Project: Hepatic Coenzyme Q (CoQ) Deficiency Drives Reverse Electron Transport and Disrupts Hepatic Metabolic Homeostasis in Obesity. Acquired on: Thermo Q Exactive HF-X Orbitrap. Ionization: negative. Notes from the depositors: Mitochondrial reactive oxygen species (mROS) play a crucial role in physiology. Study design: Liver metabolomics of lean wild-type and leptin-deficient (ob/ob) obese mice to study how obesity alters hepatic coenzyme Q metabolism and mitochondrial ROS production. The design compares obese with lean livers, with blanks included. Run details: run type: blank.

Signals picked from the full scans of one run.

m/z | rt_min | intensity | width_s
138.860 | 2.69 | 3.0e5 | 58
208.935 | 2.69 | 1.8e5 | 9
210.932 | 2.69 | 7.3e4 | 9
136.863 | 2.72 | 2.7e6 | 62
123.902 | 2.72 | 1.0e6 | 24
223.799 | 2.72 | 5.4e5 | 19
116.973 | 2.72 | 4.6e5 | 9
221.801 | 2.72 | 4.2e5 | 23
125.900 | 2.72 | 3.9e5 | 24
92.928 | 2.72 | 3.1e5 | 7
155.874 | 2.72 | 2.9e5 | 54
225.796 | 2.72 | 2.5e5 | 22
94.925 | 2.72 | 2.2e5 | 7
134.895 | 2.72 | 1.4e5 | 7
192.959 | 2.72 | 9.3e4 | 8
169.834 | 2.72 | 9.0e4 | 6
167.837 | 2.72 | 8.7e4 | 6
96.970 | 2.72 | 7.8e4 | 9
125.899 | 2.74 | 2.0e5 | 66
152.002 | 2.83 | 7.3e4 | 8
112.923 | 2.87 | 1.9e5 | 24
103.957 | 2.92 | 1.8e5 | 10
180.924 | 2.92 | 1.4e5 | 16
76.970 | 2.92 | 1.4e5 | 23
76.970 | 3.01 | 1.3e5 | 5
127.897 | 3.01 | 7.3e4 | 16
99.006 | 3.03 | 2.9e5 | 101
154.948 | 3.03 | 2.0e5 | 25
103.957 | 3.03 | 1.9e5 | 23
121.030 | 3.03 | 1.6e5 | 11
149.945 | 3.03 | 1.6e5 | 23
173.958 | 3.03 | 8.8e4 | 26
115.040 | 3.03 | 8.3e4 | 13
159.887 | 3.03 | 6.0e4 | 15
179.038 | 3.03 | 5.9e4 | 161
146.966 | 3.06 | 7.6e4 | 18
142.996 | 3.06 | 7.2e4 | 32
194.906 | 3.08 | 3.5e5 | 25
76.970 | 3.08 | 1.6e5 | 8
181.917 | 3.10 | 6.4e4 | 51
362.960 | 3.10 | 5.8e4 | 73
141.047 | 3.10 | 5.8e4 | 19
123.057 | 3.15 | 6.0e4 | 122
194.906 | 3.17 | 3.0e5 | 5
112.923 | 3.17 | 2.5e5 | 18
82.030 | 3.17 | 9.9e4 | 31
230.766 | 3.22 | 5.7e5 | 26
159.887 | 3.22 | 7.4e4 | 53
178.816 | 3.22 | 6.5e4 | 85
269.890 | 3.24 | 2.6e5 | 80
271.888 | 3.24 | 2.5e5 | 80
181.010 | 3.24 | 1.8e5 | 147
76.970 | 3.24 | 1.8e5 | 5
121.030 | 3.24 | 1.7e5 | 12
158.911 | 3.24 | 1.6e5 | 88
143.021 | 3.24 | 1.2e5 | 159
263.013 | 3.24 | 8.1e4 | 107
132.982 | 3.24 | 7.3e4 | 15
87.045 | 3.24 | 7.3e4 | 42
147.020 | 3.24 | 7.1e4 | 227
127.897 | 3.24 | 6.9e4 | 35
117.929 | 3.24 | 6.3e4 | 14
141.017 | 3.26 | 1.3e7 | 183
232.764 | 3.26 | 1.1e6 | 73
89.024 | 3.26 | 3.6e5 | 62
112.923 | 3.26 | 2.7e5 | 5
154.947 | 3.26 | 2.3e5 | 12
101.061 | 3.26 | 2.3e5 | 37
305.023 | 3.26 | 1.7e5 | 138
179.919 | 3.26 | 1.6e5 | 84
180.924 | 3.26 | 1.5e5 | 29
82.030 | 3.26 | 1.2e5 | 46
404.971 | 3.26 | 7.8e4 | 80
345.016 | 3.26 | 6.5e4 | 140
174.955 | 3.26 | 6.2e4 | 41
234.762 | 3.31 | 6.5e5 | 78
180.957 | 3.31 | 2.7e5 | 36
236.759 | 3.31 | 2.1e5 | 71
76.970 | 3.31 | 1.7e5 | 27
187.107 | 3.31 | 1.7e5 | 167
182.955 | 3.31 | 1.2e5 | 82
173.958 | 3.31 | 9.4e4 | 74
230.766 | 3.33 | 6.4e5 | 15
223.020 | 3.33 | 3.6e5 | 173
155.874 | 3.33 | 1.9e5 | 59
220.996 | 3.33 | 1.7e5 | 119
463.012 | 3.33 | 7.4e4 | 90
263.013 | 3.33 | 7.2e4 | 57
140.987 | 3.33 | 6.2e4 | 15
180.943 | 3.33 | 6.2e4 | 9
101.061 | 3.44 | 2.0e5 | 23
127.001 | 3.44 | 1.2e5 | 20
230.766 | 3.55 | 4.3e5 | 6
103.957 | 3.55 | 1.5e5 | 15
180.924 | 3.57 | 1.3e5 | 10
154.948 | 3.59 | 2.0e5 | 20
121.030 | 3.61 | 1.3e5 | 7
103.957 | 3.71 | 1.6e5 | 11
146.966 | 3.71 | 1.0e5 | 28
230.766 | 3.73 | 4.6e5 | 35
101.061 | 3.73 | 2.0e5 | 8
180.924 | 3.73 | 1.5e5 | 34
103.957 | 3.80 | 1.7e5 | 9
103.957 | 4.06 | 1.4e5 | 10
142.996 | 4.23 | 7.3e4 | 60
132.982 | 4.26 | 1.3e5 | 10
99.007 | 4.28 | 4.8e5 | 26
204.971 | 4.28 | 3.1e5 | 24
181.010 | 4.28 | 2.9e5 | 17
100.986 | 4.28 | 1.4e5 | 16
286.974 | 4.28 | 9.4e4 | 119
144.976 | 4.28 | 8.1e4 | 36
352.946 | 4.28 | 6.9e4 | 33
90.972 | 4.28 | 6.8e4 | 10
143.916 | 4.28 | 5.9e4 | 10
188.940 | 4.31 | 2.0e5 | 16
270.943 | 4.31 | 1.8e5 | 24
228.932 | 4.31 | 1.6e5 | 17
162.960 | 4.31 | 1.5e5 | 17
310.935 | 4.31 | 1.0e5 | 23
294.904 | 4.31 | 7.6e4 | 19
87.045 | 4.31 | 6.3e4 | 38
149.945 | 4.39 | 1.4e5 | 65
105.955 | 4.39 | 7.3e4 | 17
127.897 | 4.39 | 7.1e4 | 54
98.972 | 4.41 | 7.1e5 | 27
194.906 | 4.41 | 5.1e5 | 70
101.061 | 4.41 | 2.5e5 | 102
154.948 | 4.41 | 2.3e5 | 60
176.984 | 4.41 | 2.0e5 | 33
76.970 | 4.41 | 1.9e5 | 62
103.957 | 4.41 | 1.7e5 | 39
178.945 | 4.41 | 1.4e5 | 24
82.030 | 4.41 | 1.2e5 | 39
124.007 | 4.41 | 9.2e4 | 9
117.929 | 4.41 | 7.9e4 | 139
87.045 | 4.41 | 7.5e4 | 19
195.906 | 4.41 | 7.4e4 | 52
95.980 | 4.41 | 6.8e4 | 43
116.973 | 4.44 | 8.2e4 | 142
254.961 | 4.47 | 7.0e4 | 35
146.966 | 4.49 | 1.7e5 | 19
87.045 | 4.74 | 7.5e4 | 6
105.955 | 4.74 | 6.6e4 | 40
154.947 | 4.76 | 2.6e5 | 9
121.030 | 4.76 | 1.5e5 | 126
96.976 | 4.85 | 5.9e5 | 94
174.954 | 4.85 | 4.6e5 | 10
154.948 | 4.85 | 2.8e5 | 20
196.994 | 4.85 | 1.4e5 | 52
232.925 | 4.85 | 1.2e5 | 41
173.958 | 4.85 | 1.1e5 | 26
84.009 | 4.85 | 1.0e5 | 7
232.979 | 4.85 | 7.2e4 | 58
179.038 | 4.85 | 7.0e4 | 73
204.971 | 4.85 | 6.8e4 | 6
159.887 | 4.85 | 6.4e4 | 7
223.020 | 4.88 | 3.3e5 | 127
146.966 | 4.88 | 3.1e5 | 16
82.030 | 4.88 | 1.0e5 | 33
127.001 | 4.88 | 7.4e4 | 39
305.023 | 4.90 | 1.6e5 | 120
146.966 | 4.97 | 2.5e5 | 7
98.972 | 4.97 | 1.6e5 | 6
208.935 | 4.99 | 6.5e4 | 28
76.970 | 5.11 | 1.1e5 | 14
204.971 | 5.11 | 7.1e4 | 20
146.966 | 5.21 | 1.3e5 | 20
217.003 | 5.26 | 7.2e6 | 118
299.006 | 5.26 | 6.1e5 | 116
374.993 | 5.28 | 1.3e5 | 93
180.924 | 5.28 | 1.2e5 | 70
141.047 | 5.30 | 6.2e4 | 23
156.997 | 5.44 | 9.6e4 | 54
204.971 | 5.54 | 7.9e4 | 23
136.863 | 5.57 | 1.5e6 | 79
98.972 | 5.57 | 8.8e5 | 43
112.923 | 5.57 | 1.5e5 | 31
103.957 | 5.57 | 1.0e5 | 30
220.996 | 5.66 | 1.5e5 | 114
134.866 | 5.68 | 4.2e6 | 90
132.868 | 5.68 | 3.9e6 | 90
138.860 | 5.68 | 1.8e5 | 84
112.923 | 5.68 | 1.4e5 | 7
143.021 | 5.68 | 1.3e5 | 132
76.970 | 5.68 | 9.6e4 | 16
176.949 | 5.77 | 1.5e5 | 40
112.923 | 5.80 | 1.5e5 | 7
101.061 | 5.80 | 1.3e5 | 16
141.048 | 5.86 | 6.3e4 | 36
156.991 | 5.91 | 1.5e5 | 127
201.026 | 5.93 | 1.5e5 | 118
180.924 | 5.93 | 1.2e5 | 53
141.017 | 5.95 | 1.3e7 | 187
204.971 | 5.95 | 1.2e5 | 26
236.953 | 5.99 | 8.1e4 | 112
173.958 | 6.02 | 7.2e4 | 64
112.923 | 6.11 | 1.8e5 | 31
234.976 | 6.11 | 1.2e5 | 121
232.764 | 6.15 | 3.0e5 | 71
